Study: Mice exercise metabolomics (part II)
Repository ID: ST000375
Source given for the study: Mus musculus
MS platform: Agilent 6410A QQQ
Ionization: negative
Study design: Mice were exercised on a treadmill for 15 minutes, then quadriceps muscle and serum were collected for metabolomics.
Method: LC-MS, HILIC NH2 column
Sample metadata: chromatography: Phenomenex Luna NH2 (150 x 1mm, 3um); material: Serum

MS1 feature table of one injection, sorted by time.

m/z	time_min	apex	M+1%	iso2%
171.148	27.17	2.0e3	-	-
270.887	27.17	1.7e3	-	-
459.288	27.17	1.6e3	-	-
143.119	27.20	1.7e3	-	-
285.055	27.22	3.7e3	-	-
449.296	27.22	2.3e3	-	-
192.078	27.27	1.6e3	-	-
210.925	27.32	2.9e3	-	-
134.981	27.33	1.8e3	-	-
253.032	27.35	2.7e3	-	-
967.012	27.35	2.1e3	-	-
341.122	27.35	1.9e3	-	-
270.890	27.35	1.8e3	-	-
132.945	27.37	1.8e3	-	-
581.371	27.38	1.9e3	-	-
449.289	27.42	1.9e3	-	-
247.067	27.45	2.4e3	-	-
197.004	27.45	1.7e3	-	-
234.933	27.45	1.6e3	-	-
310.911	27.48	2.1e3	-	-
336.907	27.48	2.0e3	-	-
194.945	27.50	5.0e3	-	-
138.951	27.50	1.8e3	-	-
473.290	27.53	2.2e3	-	-
292.900	27.55	4.0e3	-	-
275.120	27.55	1.9e3	-	-
116.971	27.57	4.3e3	-	-
138.948	27.60	1.7e3	-	-
233.934	27.62	1.8e3	-	-
194.942	27.72	3.9e3	-	-
210.926	27.75	3.0e3	-	-
275.120	27.75	1.7e3	-	-
138.951	27.80	1.7e3	-	-
341.122	27.87	2.0e3	-	-
186.984	27.88	2.4e3	-	-
247.065	28.08	2.9e3	-	-
275.119	28.08	1.9e3	-	-
210.923	28.18	2.4e3	-	-
194.940	28.25	3.7e3	-	-
227.210	28.28	3.2e3	17	-
